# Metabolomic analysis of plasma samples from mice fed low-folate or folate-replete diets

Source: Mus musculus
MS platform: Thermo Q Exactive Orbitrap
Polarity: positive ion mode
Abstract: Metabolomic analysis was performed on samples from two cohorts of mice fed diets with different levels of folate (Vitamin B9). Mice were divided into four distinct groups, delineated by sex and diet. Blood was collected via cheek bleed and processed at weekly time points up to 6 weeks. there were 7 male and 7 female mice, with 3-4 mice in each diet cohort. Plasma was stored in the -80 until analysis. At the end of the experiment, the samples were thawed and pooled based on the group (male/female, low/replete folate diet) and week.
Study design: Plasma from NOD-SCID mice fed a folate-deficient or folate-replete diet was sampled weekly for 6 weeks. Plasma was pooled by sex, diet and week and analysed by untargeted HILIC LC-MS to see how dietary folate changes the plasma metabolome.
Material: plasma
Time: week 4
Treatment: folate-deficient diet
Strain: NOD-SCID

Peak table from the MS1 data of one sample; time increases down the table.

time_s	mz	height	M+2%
1141	141.066	4.8e4	-
1141	423.182	4.6e4	-
1142	422.866	7.2e4	-
1142	460.823	5.2e4	-
1142	103.058	5.1e4	-
1144	212.033	1.6e5	-
1144	154.123	5.6e4	-
1144	140.082	5.1e4	-
1145	235.913	1.7e5	-
1145	186.944	1.5e5	-
1145	384.221	7.8e4	-
1145	296.051	7.1e4	-
1145	195.123	7.1e4	-
1146	268.893	8.3e4	-
1146	94.065	4.5e4	-
1146	125.096	4.4e4	-
1147	121.966	1.7e5	-
1147	199.181	1.2e5	-
1147	400.856	5.2e4	-
1148	218.949	7.2e4	-
1150	123.055	1.3e5	-
1150	360.864	5.1e4	-
1150	190.107	4.9e4	-
1150	81.045	4.8e4	-
1151	166.975	1.0e5	-
1152	113.071	9.6e4	-
1152	331.002	7.5e4	-
1152	129.066	7.0e4	-
1152	227.103	4.9e4	-
1153	202.069	6.9e4	-
1153	193.159	6.1e4	-
1155	212.084	3.6e5	-
1155	168.069	3.6e5	-
1155	154.086	6.3e4	-
1155	266.915	5.7e4	-
1155	252.997	4.6e4	-
1156	226.180	7.6e4	-
1156	128.071	6.5e4	-
1156	102.091	6.2e4	-
1156	344.891	5.9e4	-
1156	110.071	4.6e4	-
1156	401.247	4.3e4	-
1156	441.297	4.2e4	-
1157	213.094	2.2e5	-
1157	362.898	5.7e4	-
1157	318.938	5.2e4	-
1158	128.082	8.4e4	-
1158	97.040	5.9e4	-
1158	236.081	5.7e4	-
1158	98.060	5.0e4	-
1158	139.112	4.9e4	-
1158	142.123	4.2e4	-
1159	212.016	1.2e5	-
1159	300.885	6.9e4	-
1159	169.134	5.7e4	-
1159	164.930	5.1e4	-
1159	228.232	4.7e4	-
1159	404.858	4.7e4	-
1161	100.039	5.2e4	-
1162	252.025	7.5e4	-
1162	218.936	6.9e4	-
1162	322.910	6.2e4	-
1163	166.123	6.3e4	-
1163	234.065	4.9e4	-
1163	120.972	4.6e4	-
1163	192.138	4.4e4	-
1164	111.055	1.4e5	-
1164	159.113	5.0e4	-
1164	316.188	4.9e4	-
1165	126.066	7.0e4	-
1165	135.107	5.1e4	-
1167	124.039	6.0e4	-
1167	141.066	4.9e4	-
1168	162.929	1.2e5	-
1168	140.959	6.5e4	-
1168	180.102	5.0e4	-
1168	177.055	4.4e4	-
1169	202.922	1.9e5	-
1169	378.874	8.0e4	-
1169	212.078	7.3e4	-
1169	141.051	5.7e4	-
1169	423.183	5.5e4	-
1169	280.162	5.3e4	-
1169	195.088	4.7e4	-
1169	129.139	4.5e4	-
1170	405.199	3.3e5	-
1170	136.950	7.2e4	-
1170	168.102	5.0e4	-
1170	212.115	4.5e4	-
1172	169.086	5.7e4	-
1172	107.070	5.6e4	-
1172	98.071	4.8e4	-
1172	121.028	4.6e4	-
1173	212.109	1.4e5	-
1173	99.055	6.4e4	-
1173	135.107	5.6e4	-
1173	196.967	4.5e4	-
1174	96.957	7.2e4	-
1174	94.065	5.3e4	-
1174	143.082	5.1e4	-
